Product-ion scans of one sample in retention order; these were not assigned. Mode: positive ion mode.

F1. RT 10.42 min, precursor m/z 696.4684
181.1652[978]
221.2248[991]
236.1425[1160]
245.2243[1238]
255.1429[1030]
281.2583[926]
282.2769[1147]
298.2711[1304]
299.2733[1134]
315.7598[1251]
377.2845[1082]
415.2595[965]
423.2335[1069]
432.3293[1343]
574.4104[1134]
575.5092[6220]
576.5115[3247]
577.5153[1108]
579.5474[2529]
596.5128[951]
597.4894[9999]
598.4668[1238]
599.4905[4145]
600.5072[1082]
603.3907[1095]
676.6096[1238]
676.6660[1551]
694.5494[1368]

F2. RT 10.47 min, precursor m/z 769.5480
195.0028[2629]
237.1839[1238]
298.2769[1084]
309.2825[1117]
313.2714[9999]
314.2804[1304]
318.2541[1238]
337.2759[4489]
350.2784[1128]
375.2373[1205]
417.2216[1599]
439.3124[1030]
451.3270[1282]
456.3707[1282]
467.3773[1654]
474.3964[1172]
489.2697[1423]
562.4467[1095]
575.5065[3845]
577.5063[1566]
577.5295[1577]
579.5319[2136]
580.5261[1566]
627.5275[1205]
628.5383[1052]
734.5888[1938]
735.5906[1271]
766.6276[1489]

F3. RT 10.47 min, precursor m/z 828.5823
179.1786[2505]
199.0260[1783]
229.1408[2527]
233.1789[2016]
263.2335[1783]
293.1070[1869]
300.1100[1804]
313.2771[9999]
314.2792[4692]
334.1709[2080]
335.1719[1741]
337.2853[7729]
407.2135[2145]
457.2129[2632]
482.3989[2612]
486.3738[2123]
496.3961[2335]
519.3465[2165]
575.5048[7558]
576.5079[4118]
580.3602[1869]
597.5058[2016]
705.4815[2866]
749.5560[2080]
769.5482[2505]
826.5552[2016]
826.6013[5649]
828.5776[4416]

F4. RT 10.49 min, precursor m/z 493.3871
175.1504[802]
223.1422[585]
243.1339[537]
269.1406[1139]
289.1810[521]
308.1138[657]
318.7910[826]
331.1536[449]
336.7987[561]
379.1416[529]
381.2627[9999]
382.2658[1644]
424.3232[569]
491.2873[401]
491.4276[834]
493.3843[4082]

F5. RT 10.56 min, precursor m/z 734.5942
191.1341[185]
236.1502[1001]
273.1939[331]
317.1866[259]
345.1802[934]
363.1913[194]
454.3536[401]
456.3643[355]
457.3640[198]
470.3602[165]
472.3640[3083]
473.3625[720]
474.3797[2522]
475.3839[414]
480.3706[347]
482.3791[224]
496.3660[343]
498.3783[2922]
499.3777[695]
500.3874[285]
543.3577[168]
549.4876[204]
575.5106[313]
577.5168[219]
591.5365[229]
603.5317[192]
732.5743[800]
734.5916[9999]

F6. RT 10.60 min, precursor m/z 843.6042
201.1634[939]
266.0372[1102]
277.1044[1346]
348.1708[1102]
437.2933[1075]
470.2433[1266]
476.2434[1211]
497.3777[1700]
547.3940[939]
558.2996[939]
566.2510[1061]
575.5009[2014]
579.5079[1129]
635.3830[952]
649.0392[912]
663.4524[1034]
731.4778[1346]
732.0498[1047]
761.6056[1401]
779.6607[925]
782.5992[2367]
783.5864[4462]
784.4837[1401]
784.6396[1346]
809.5817[3755]
839.6000[1660]
841.5896[980]
843.6068[9999]

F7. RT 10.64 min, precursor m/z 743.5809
208.1731[660]
238.1689[516]
245.2252[532]
249.1827[522]
264.2394[559]
291.1230[591]
306.2769[1283]
319.2670[1054]
320.2625[527]
338.2767[666]
467.3751[516]
469.3872[602]
484.3622[554]
485.3739[511]
487.3423[921]
549.4846[618]
575.4231[532]
599.5051[9999]
600.5090[4716]
601.5162[1970]
602.5165[889]
603.5357[548]
633.3997[570]
683.4951[644]
739.6264[596]
740.5237[586]
741.5057[719]
743.5755[3435]

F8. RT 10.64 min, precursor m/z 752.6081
203.1833[1700]
211.0980[1682]
231.0261[1457]
261.1641[1495]
267.2657[1457]
279.0949[1813]
291.1769[1626]
341.3010[1495]
388.1752[1664]
417.3673[1439]
474.3718[1943]
474.4082[1626]
477.3829[1682]
495.2114[1738]
496.3554[1608]
512.3849[1813]
513.3283[1738]
520.2661[1570]
613.5093[1514]
705.4996[1514]
713.0938[1533]
713.4113[1477]
734.5943[9999]
735.5939[4375]
736.6430[2093]
748.7764[2822]
750.5959[1943]
750.7640[1794]

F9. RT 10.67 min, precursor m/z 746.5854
213.1576[1470]
247.2355[2940]
255.2141[1567]
280.0939[1760]
308.3034[2631]
320.7036[1624]
335.1453[1527]
442.2849[1837]
449.3135[1548]
450.1790[1451]
475.1719[1972]
493.3810[1586]
498.3745[1818]
538.4839[1624]
591.5142[1567]
605.5444[2360]
619.4587[1721]
635.4573[1432]
657.4790[1972]
688.5461[1643]
743.5192[2263]
743.5754[6731]
744.4120[2108]
744.5212[2379]
744.5610[4061]
744.6127[1934]
744.7576[1760]
746.5909[9999]

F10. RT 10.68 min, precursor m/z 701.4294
193.1180[362]
220.2297[423]
223.0620[370]
224.0633[449]
249.2257[375]
282.0526[414]
285.0105[340]
287.0074[305]
294.2826[392]
297.0848[318]
301.0613[388]
316.2160[414]
337.2267[301]
355.0746[584]
359.0230[493]
360.0393[384]
374.3776[344]
393.3158[540]
399.3142[323]
568.3273[776]
573.4982[436]
579.5568[314]
600.5013[353]
603.5334[606]
624.3902[645]
637.4697[850]
699.4722[327]
701.4294[9999]

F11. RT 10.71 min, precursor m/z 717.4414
181.0989[937]
213.0655[925]
263.2555[1020]
265.1260[842]
300.0536[878]
429.0974[1080]
437.2068[1637]
439.2302[818]
461.2012[2895]
548.4368[890]
577.5106[1150]
577.5923[937]
577.7382[866]
589.5378[901]
590.5157[842]
599.4945[1542]
600.5053[2159]
602.5268[997]
603.5248[1637]
604.5423[925]
619.4739[2253]
622.4877[1163]
659.5125[1708]
714.5346[1091]
714.6012[1388]
715.4222[878]
715.5657[1886]
717.4457[9999]

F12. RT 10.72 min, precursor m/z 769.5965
195.0079[1116]
246.2255[1356]
265.0771[2090]
275.2033[1116]
313.2691[1196]
341.3139[1483]
353.2988[1546]
355.0630[1356]
467.3698[2646]
474.3922[1546]
492.3901[1276]
493.3842[1850]
495.3622[1164]
551.4852[1323]
575.5105[1244]
577.5269[2025]
579.5369[2121]
580.5400[1420]
597.4908[2600]
628.4479[1291]
713.6019[1420]
733.6695[1164]
734.5770[1850]
735.6008[1291]
750.5746[1307]
766.5995[2744]
767.6102[2519]
769.5911[9999]

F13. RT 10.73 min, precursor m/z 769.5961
184.0747[1333]
195.0046[1693]
195.1005[1999]
265.0705[3676]
269.2285[1586]
325.2737[1351]
339.3013[1442]
340.2888[1333]
380.3504[1802]
449.3729[1838]
474.3758[2649]
475.3863[3298]
486.1727[1946]
493.3845[2054]
497.3746[1460]
577.5082[1927]
579.5273[3225]
580.5330[2217]
605.5477[1405]
734.5940[3476]
735.6263[1999]
750.6017[1351]
751.5826[2289]
766.5762[1586]
766.6166[2198]
766.6999[2054]
767.6271[2378]
769.6033[9999]

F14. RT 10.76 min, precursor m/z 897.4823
268.1329[1141]
319.2168[1107]
368.1492[671]
415.1805[2661]
471.2334[884]
513.2366[1454]
563.2269[9999]
564.2437[1063]
565.2308[1465]
565.2773[772]
577.5114[738]
593.5283[772]
619.2896[9228]
619.5949[1141]
620.2104[1276]
620.2946[1991]
675.3590[5815]
675.8768[738]
676.3522[3479]
707.4668[828]
712.2932[817]
731.4158[2494]
732.4134[895]
767.3611[1308]
769.3530[817]
770.3555[772]
853.6283[638]
879.4665[682]

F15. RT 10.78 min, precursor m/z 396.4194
171.1036[468]
200.1988[846]
340.3582[2898]
341.3774[729]
396.4221[9999]

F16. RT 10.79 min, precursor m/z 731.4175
236.1494[4912]
305.1714[2297]
307.1581[2473]
332.2091[2367]
363.2655[2438]
391.2639[5229]
392.2430[2651]
406.2701[2014]
454.3539[6323]
455.3619[2614]
456.3666[2861]
472.3672[9364]
474.3757[8622]
480.3729[9540]
494.3339[2651]
496.3621[8798]
497.3272[3462]
498.3792[9999]
501.3936[3532]
563.2173[6430]
569.3108[5122]
571.3149[3462]
591.5222[5229]
598.4859[2191]
650.3093[2333]
689.3279[2333]
728.0081[2932]
731.4224[8266]

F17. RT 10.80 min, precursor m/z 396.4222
185.1297[981]
297.3292[1195]
390.0696[782]
394.3396[1067]
396.4189[9999]

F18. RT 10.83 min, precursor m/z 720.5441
179.1814[1459]
223.1283[1210]
227.1179[1284]
264.2355[1084]
334.2391[1509]
401.2457[885]
436.2635[1084]
437.2039[1359]
442.3485[960]
447.3178[898]
452.3181[1210]
457.2404[1022]
496.2897[1284]
548.3920[1708]
564.4141[1185]
564.4999[885]
565.4642[1210]
577.5106[1908]
608.4142[2744]
609.4152[3515]
621.4805[1035]
622.4857[985]
679.5455[985]
717.4329[1496]
717.4844[923]
718.4496[1932]
718.7404[1247]
720.5411[9999]

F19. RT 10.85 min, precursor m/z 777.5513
184.0743[4924]
227.1426[947]
233.1693[1006]
239.0972[1146]
249.0748[1567]
267.9928[1345]
268.0854[1123]
281.0553[1263]
294.3065[1029]
341.1683[1181]
355.0685[1930]
356.0676[1135]
379.2148[1146]
491.4481[1099]
505.3819[1076]
569.3737[1345]
575.5071[1859]
589.5115[1544]
591.5183[1076]
597.4905[1567]
681.5828[1111]
717.5262[2934]
740.4297[1123]
741.4316[1135]
774.5967[1532]
775.5397[3051]
775.5961[4702]
777.5446[9999]

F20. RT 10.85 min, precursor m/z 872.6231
215.0304[552]
258.2363[597]
260.1674[448]
265.1842[612]
272.1815[485]
287.0932[478]
288.1595[664]
296.1135[642]
301.1454[657]
316.1703[507]
371.2292[701]
371.2529[612]
426.2202[515]
438.2643[478]
491.2552[590]
505.3421[679]
509.3006[485]
563.4371[500]
569.4467[448]
576.4540[590]
699.4481[500]
710.5222[522]
803.5589[425]
812.6116[1105]
813.5989[515]
820.5897[493]
855.7109[470]
872.6245[9999]

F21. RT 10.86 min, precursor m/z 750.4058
295.2571[455]
474.3709[410]
496.3596[451]
499.3790[414]
709.3789[9999]
710.3847[6240]
711.3794[3332]
712.3798[1847]
713.3902[666]
734.5933[2785]
735.6062[446]
747.6036[532]
748.6221[552]

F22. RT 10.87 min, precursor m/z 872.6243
231.1180[467]
245.2246[441]
272.1604[561]
309.1945[494]
325.1239[460]
363.1603[721]
379.1724[514]
380.1862[554]
432.1975[514]
502.5542[487]
506.2414[447]
533.2557[467]
533.6675[581]
670.4997[441]
677.4358[447]
686.4078[681]
710.3904[547]
717.4573[441]
767.5244[434]
770.6151[460]
805.5518[514]
811.5940[487]
815.5070[441]
815.6328[688]
816.5160[587]
844.5672[521]
870.6102[447]
872.6244[9999]

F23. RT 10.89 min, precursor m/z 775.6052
184.0718[1119]
195.0000[1715]
195.1012[637]
198.1204[616]
198.9725[518]
225.1092[581]
265.0637[588]
267.0059[846]
267.0891[2261]
282.0430[588]
285.0077[560]
285.1054[679]
340.3116[588]
355.0767[1084]
483.3386[623]
511.3652[846]
512.3519[679]
513.3553[742]
519.3599[763]
524.4882[616]
665.4344[770]
710.4617[826]
717.5258[623]
718.5329[623]
740.4267[882]
772.6021[798]
773.6080[1084]
775.6035[9999]

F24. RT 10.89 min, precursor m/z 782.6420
184.0760[9999]
223.0601[1291]
227.1337[2138]
247.1237[1012]
250.0769[857]
265.2611[981]
302.2222[1157]
321.2021[837]
483.3608[1435]
484.3801[857]
505.3351[1301]
505.3735[806]
509.3869[4091]
510.3774[826]
575.5098[868]
577.5203[1405]
591.5729[940]
592.5278[1033]
597.4823[1250]
600.5099[929]
611.3531[1053]
693.5276[1518]
695.5258[8232]
696.5166[3532]
697.5314[3027]
708.5522[1456]
778.6139[1074]
780.5060[816]

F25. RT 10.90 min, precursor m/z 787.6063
184.0742[750]
219.1752[601]
227.1287[1401]
268.8918[750]
313.2710[1182]
355.0698[687]
366.0689[616]
370.3605[559]
462.3136[608]
505.3525[1026]
509.3951[679]
527.3621[566]
529.3859[757]
531.3563[1012]
599.4749[623]
608.4474[573]
669.3423[601]
701.5509[559]
724.4908[531]
729.5476[580]
739.4172[673]
783.6026[757]
784.4446[658]
785.4883[750]
785.5697[1238]
785.6517[884]
785.9915[814]
787.6000[9999]

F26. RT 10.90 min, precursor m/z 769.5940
195.0012[2020]
221.0778[1330]
227.1308[1136]
238.0756[825]
249.0810[1431]
267.0818[901]
313.2592[791]
355.1393[732]
397.2215[943]
424.2704[959]
425.2654[934]
475.3821[1313]
480.3359[1094]
497.3791[2180]
498.3877[1633]
513.3644[917]
515.3701[1246]
551.5050[1616]
552.4990[1170]
575.4979[757]
577.5028[808]
579.5276[1658]
599.4985[749]
722.5831[808]
734.5850[1642]
735.6013[833]
767.6207[1549]
769.5963[9999]

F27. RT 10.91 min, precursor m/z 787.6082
184.0723[1761]
189.1666[1034]
203.1381[854]
227.1273[854]
261.1252[844]
282.1396[907]
314.1458[897]
415.0408[1012]
456.3623[907]
491.3740[1413]
509.3912[1983]
511.3815[949]
531.3630[2573]
577.5224[1277]
597.4829[907]
602.5461[844]
617.5168[907]
674.4788[1192]
678.4653[928]
678.5441[865]
710.5512[1108]
729.4864[844]
774.6202[1002]
784.4855[970]
784.5764[1182]
785.5199[1920]
785.6174[1952]
787.6027[9999]

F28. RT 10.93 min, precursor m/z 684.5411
193.0497[896]
195.0670[932]
221.0428[2021]
223.0605[1089]
234.2351[969]
235.0968[1416]
239.0543[9999]
239.2394[763]
240.0600[823]
241.0756[1743]
244.0717[932]
262.2637[896]
277.0967[871]
295.1184[1186]
300.1206[956]
353.1640[738]
386.3249[835]
412.3569[871]
433.3013[1041]
472.3566[884]
487.0101[871]
563.4949[811]
564.4947[1150]
616.5153[1271]
617.5143[1077]
664.6525[774]
667.9778[811]
682.5629[2917]

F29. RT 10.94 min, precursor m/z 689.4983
205.1369[449]
223.0599[950]
239.2368[526]
241.0681[846]
241.2229[351]
253.0907[366]
263.2379[583]
265.2545[346]
279.0665[341]
279.2358[511]
298.2829[516]
384.3631[346]
393.3178[351]
409.1005[325]
431.0261[356]
465.2547[970]
542.9932[428]
570.3393[485]
575.5076[3720]
576.5138[402]
577.3666[2203]
577.5202[521]
578.3711[831]
595.3312[361]
686.4413[1114]
686.6667[423]
687.6672[366]
689.4963[9999]

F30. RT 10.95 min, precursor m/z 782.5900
169.0497[700]
184.0733[9999]
184.1385[692]
185.0763[871]
199.0390[684]
246.1472[933]
263.2330[684]
290.1419[995]
292.1571[1042]
294.1552[824]
336.1498[2060]
355.0765[832]
392.2062[840]
415.2796[1034]
473.2867[653]
484.3623[754]
597.4900[1594]
694.5136[738]
695.5220[7602]
696.5284[3203]
697.5325[669]
698.5283[855]
708.5573[1548]
709.5681[1003]
723.5192[762]
727.6646[700]
750.5698[731]
782.5901[4277]

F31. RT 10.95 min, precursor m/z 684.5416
193.0504[1136]
195.0694[1831]
206.1205[1042]
221.0449[2981]
235.2138[1096]
239.0569[9999]
240.0599[2593]
257.0609[1711]
290.2626[1350]
345.2012[1136]
356.0585[1056]
428.3518[1256]
447.3432[1189]
453.2271[1083]
495.2628[1216]
496.2602[962]
497.2639[1123]
551.4615[1083]
552.3256[1738]
564.5076[1189]
565.5276[1216]
573.4760[2259]
584.4781[1296]
591.3641[1363]
664.6531[1377]
682.4044[1363]
682.5702[2780]
682.6500[989]

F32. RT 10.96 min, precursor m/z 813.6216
173.0730[684]
216.1673[761]
245.2335[771]
254.1517[742]
263.2371[1117]
267.1292[781]
293.0642[742]
295.0842[915]
337.2751[2995]
341.3028[1551]
406.2168[828]
417.3113[799]
476.2579[1031]
510.3840[973]
531.3726[2832]
535.2701[751]
553.3881[838]
598.5120[992]
603.5273[665]
604.5311[1445]
625.5298[790]
655.5250[781]
683.8791[906]
756.5873[1089]
757.6030[790]
758.5988[799]
811.5964[1002]
813.6238[9999]

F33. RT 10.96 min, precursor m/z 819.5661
223.1327[1217]
224.1586[1073]
239.0941[874]
279.1260[796]
279.2700[675]
297.0732[929]
301.2203[1017]
381.9886[885]
417.2486[1128]
478.2881[708]
535.2960[940]
539.3184[840]
547.3450[1272]
603.5304[719]
605.5285[840]
644.5142[752]
708.5291[896]
747.4605[719]
761.6196[1172]
762.6108[885]
763.1638[940]
815.6287[973]
816.6162[1538]
816.6584[929]
817.0840[741]
817.5928[1471]
817.6851[863]
819.5695[9999]

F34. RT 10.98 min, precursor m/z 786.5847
181.1005[674]
184.0716[2281]
195.0108[829]
247.1556[1017]
262.1764[646]
265.2627[481]
336.1601[779]
344.2634[447]
386.2615[580]
417.2965[481]
451.3957[442]
495.1350[497]
502.3788[436]
588.9747[436]
672.4755[486]
677.4078[508]
695.5309[1039]
696.5320[1160]
697.5262[470]
702.5211[586]
709.5561[1166]
729.5020[442]
740.5651[464]
782.5796[823]
783.5828[762]
784.4817[1271]
784.5807[1763]
786.5884[9999]

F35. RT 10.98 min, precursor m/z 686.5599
177.0520[660]
189.0905[695]
195.0623[1456]
195.0853[579]
197.0809[1681]
213.0730[810]
221.0459[2942]
223.0629[2137]
239.0564[2588]
241.0689[9999]
242.0732[1498]
253.1178[456]
259.2050[708]
280.2682[429]
295.1213[1334]
297.1312[1062]
319.2284[490]
494.3908[442]
563.5242[619]
575.5103[776]
577.3824[613]
579.3699[511]
585.4914[687]
589.5203[470]
592.5438[606]
615.5120[572]
651.0146[619]
684.5555[1137]

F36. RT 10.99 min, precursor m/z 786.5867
184.0706[1036]
185.0848[476]
235.0936[513]
239.2354[438]
286.9010[411]
297.0971[369]
353.1522[341]
371.1826[429]
374.2937[359]
489.4555[364]
491.3702[807]
493.4056[369]
511.3605[658]
525.3569[434]
563.3617[453]
599.4879[471]
672.4449[481]
674.4653[378]
695.5298[980]
696.5247[2263]
697.5275[625]
698.5151[392]
709.5697[523]
739.4320[336]
782.5495[341]
783.5811[336]
784.5750[2179]
786.5891[9999]

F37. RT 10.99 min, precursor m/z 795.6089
195.1037[1481]
219.1719[870]
233.0741[1092]
236.0457[870]
247.2455[1363]
426.3507[940]
491.3614[1175]
493.3822[3220]
494.3934[1316]
497.3867[1128]
513.3488[1351]
514.3785[1152]
515.3752[2044]
523.3930[1704]
524.3937[1022]
525.4100[1175]
541.3846[1305]
577.5356[1833]
578.5152[870]
623.4960[1081]
679.4838[881]
732.1691[870]
734.6454[893]
779.5873[928]
792.5777[1704]
793.5074[1692]
793.5267[1950]
795.6152[9999]

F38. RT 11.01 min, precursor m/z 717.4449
227.2022[878]
231.1361[1885]
263.2334[1102]
297.1288[926]
355.0710[1022]
405.3668[958]
433.1716[1150]
459.1870[1805]
461.2023[4106]
495.2257[942]
521.3339[1134]
577.5377[926]
585.4794[1294]
597.4964[1885]
599.4954[1661]
600.5004[1086]
603.5378[1406]
608.4030[1598]
608.6091[1373]
681.3621[1470]
699.5891[958]
714.6909[1406]
714.7794[926]
715.5145[991]
715.5623[1485]
715.5970[1916]
715.6749[1438]
717.4357[9999]

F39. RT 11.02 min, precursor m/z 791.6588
253.1410[1301]
264.2395[1250]
307.2156[1605]
345.1862[1115]
386.0914[1149]
393.3475[1418]
394.3114[1131]
453.2224[1166]
491.3699[4965]
492.3790[3091]
493.3864[9999]
494.3881[1791]
515.3764[1199]
523.3890[1166]
574.4635[1182]
601.5177[3698]
602.5222[3767]
603.5331[2230]
623.5015[3615]
635.4199[1115]
725.4096[1250]
759.5904[2095]
787.5859[2651]
787.6349[1638]
788.5920[5082]
788.6523[2060]
789.5516[1554]
789.6318[1284]

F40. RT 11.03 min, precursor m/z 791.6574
217.1892[1102]
221.0823[1182]
234.0888[1155]
339.2951[1407]
447.9855[1195]
491.3737[5961]
492.3718[1142]
493.3904[9999]
494.3813[2005]
495.4013[1142]
515.3589[1116]
520.3053[1075]
538.3175[1355]
577.5259[1128]
601.5244[5883]
602.5217[1315]
603.5219[1554]
623.4969[2164]
716.5612[1128]
730.5474[1886]
731.5562[1288]
758.5814[1288]
772.6099[1155]
787.5839[1753]
788.5916[1965]
788.6578[2496]
789.5573[2085]
789.6462[1687]

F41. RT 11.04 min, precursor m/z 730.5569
204.1497[2052]
223.1221[2624]
225.0399[2104]
236.1491[6908]
263.2338[3610]
282.1910[2519]
337.1767[3091]
366.1814[1999]
390.3829[2077]
462.2830[2130]
472.3643[9999]
474.3918[2494]
498.3753[7323]
599.5098[7841]
600.5002[3818]
613.4754[2676]
622.4736[2961]
643.4921[7270]
644.4995[3142]
646.5033[3532]
656.5226[2519]
658.5530[2104]
683.3622[2494]
712.5712[2104]
727.4977[2259]
727.9770[2571]
728.7120[2363]
730.5624[3974]

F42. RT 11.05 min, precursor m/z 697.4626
177.1264[871]
239.2369[885]
319.2596[724]
336.2673[845]
337.2710[1340]
398.3548[791]
421.3276[778]
439.2227[1220]
451.7440[938]
474.4678[1086]
545.4655[898]
575.4996[9999]
576.5067[1019]
577.5056[1662]
577.5419[1609]
578.5035[697]
580.5431[898]
580.5914[1045]
581.5572[778]
594.5381[871]
597.4782[4436]
598.4865[2519]
639.4995[5268]
640.4991[2104]
644.1049[1220]
694.5237[1716]
694.6138[697]
695.5494[1394]

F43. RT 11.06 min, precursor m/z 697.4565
207.1712[1135]
235.0627[1299]
236.1319[1299]
247.1276[1514]
327.0248[987]
339.2960[1448]
363.2432[1053]
394.2845[1184]
458.3473[2187]
519.3509[1924]
532.5400[1086]
575.4990[5214]
576.5010[3733]
577.5150[2352]
579.5335[2171]
597.4942[7284]
598.4885[3569]
599.5035[1184]
621.4902[1151]
639.3679[1250]
639.5109[9999]
640.5042[4406]
641.4026[1415]
657.3854[1250]
660.9637[1415]
693.6249[1578]
694.5658[1529]
694.6096[1382]

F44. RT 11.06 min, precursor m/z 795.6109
203.1246[846]
231.2042[566]
259.1561[811]
265.2511[1664]
282.2789[554]
308.3068[508]
321.0082[566]
491.3703[899]
493.3943[595]
497.3822[2306]
498.3922[1138]
513.3549[1273]
515.3654[467]
516.3792[1063]
523.3995[2084]
524.4049[1051]
525.5397[519]
527.5444[467]
577.5173[2937]
578.5275[2802]
602.5215[490]
623.5291[560]
624.4963[794]
709.5123[572]
709.5779[473]
792.5432[485]
793.5029[648]
795.6151[9999]

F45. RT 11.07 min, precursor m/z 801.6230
225.1119[695]
226.1191[223]
241.0689[225]
243.2185[242]
263.2396[196]
337.2739[201]
337.3014[236]
447.1895[263]
497.3977[523]
514.1068[212]
519.3615[939]
523.4139[284]
543.3619[217]
546.4005[244]
599.4971[346]
619.4612[690]
639.4962[266]
640.5012[325]
697.5205[199]
705.5173[333]
713.5352[266]
743.4556[258]
788.9324[209]
797.6313[303]
798.5236[314]
798.6351[451]
799.6241[400]
801.6226[9999]

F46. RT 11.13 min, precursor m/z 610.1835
221.0875[1709]
225.0415[3117]
239.0980[5908]
241.0869[1828]
266.9960[3762]
268.9846[1514]
281.0472[1589]
285.0108[5532]
286.0105[3254]
299.0611[5800]
300.0651[1604]
301.0764[1559]
303.0214[1349]
305.0300[2114]
326.9576[2009]
344.9743[1169]
355.0717[9999]
356.0688[5742]
357.0739[3403]
360.0302[2444]
400.9807[2098]
401.9824[2922]
415.0360[2353]
418.9895[1799]
462.1863[1185]
489.0560[1754]
535.5255[1274]
607.6072[1844]

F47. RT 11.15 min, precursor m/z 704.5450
186.0137[1760]
190.1213[3728]
217.1315[1792]
224.0662[1664]
236.1444[2256]
240.1301[1632]
242.1278[1839]
285.0128[2048]
286.1395[5537]
299.0616[2881]
304.1596[9374]
322.1637[9999]
323.1681[2976]
350.1530[3791]
434.2878[6078]
435.2803[2607]
446.3493[4543]
462.2853[9423]
463.2848[2096]
472.3671[4624]
474.3961[2032]
573.4960[1504]
574.4249[1632]
592.4227[2080]
639.4922[7870]
640.5067[2352]
646.5145[1616]
704.5492[3840]

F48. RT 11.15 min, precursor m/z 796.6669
201.0504[1695]
240.2423[1638]
247.2395[2190]
304.1690[1695]
323.2121[1562]
340.2925[1848]
383.2328[1428]
385.1107[1315]
493.3976[1466]
497.3892[5239]
498.3848[3105]
498.4263[1695]
499.4260[1866]
513.3613[1562]
523.4025[9999]
566.4046[1961]
577.5271[5351]
578.5162[3161]
579.5520[1543]
580.5396[1658]
604.5378[1505]
688.9941[1523]
701.4910[1676]
712.5386[1828]
747.7150[1523]
793.4959[2932]
793.7657[1543]
794.5012[3237]

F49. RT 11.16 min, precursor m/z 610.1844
221.0851[1042]
225.0455[883]
239.0948[3374]
240.0987[768]
267.0010[1037]
268.0010[429]
268.9794[698]
281.0511[1633]
285.0101[4516]
286.0081[1424]
287.0120[553]
299.0625[4824]
300.0620[956]
301.0598[603]
303.0209[1035]
326.9676[459]
344.9767[653]
355.0707[9999]
356.0713[3042]
357.0695[2405]
358.0713[478]
373.0796[676]
400.9857[1313]
402.9795[568]
415.0375[1193]
418.9954[1326]
419.9938[690]
420.9902[438]

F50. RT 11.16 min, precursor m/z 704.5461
190.1236[1614]
226.1240[1614]
241.1356[1449]
261.1916[1319]
276.1613[1437]
281.1467[1578]
286.1454[3039]
304.1562[4711]
322.1644[9999]
350.1581[1731]
351.1625[1378]
359.0307[1449]
429.0845[1495]
434.2890[3298]
435.2936[2073]
446.3486[2968]
454.3480[1520]
462.2831[2673]
470.3417[1495]
474.3889[3532]
498.3805[3132]
546.4059[1590]
592.4292[1401]
639.4988[6362]
640.5006[1885]
641.5187[1566]
702.6175[1426]
704.5482[2108]

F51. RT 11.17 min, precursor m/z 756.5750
184.0727[936]
207.0297[834]
225.0437[2585]
239.0952[2254]
281.0522[3427]
282.0507[691]
295.0988[726]
299.0607[9999]
300.0639[2737]
326.9675[732]
341.0211[2551]
342.0171[774]
344.9777[1037]
355.0685[4829]
359.0272[7865]
360.0291[2712]
361.0319[1149]
415.0371[5278]
416.0355[2021]
417.0364[1022]
429.0858[2051]
480.3681[1172]
496.3630[1442]
498.3817[6049]
639.4907[1748]
669.5135[1263]
670.5172[818]
671.5208[1687]

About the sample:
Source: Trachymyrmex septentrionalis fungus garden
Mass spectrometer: maXis
Run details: method: C18 reversed phase, ESI, maXis Q-TOF; extract: dichloromethane/methanol; material: fungus garden
Data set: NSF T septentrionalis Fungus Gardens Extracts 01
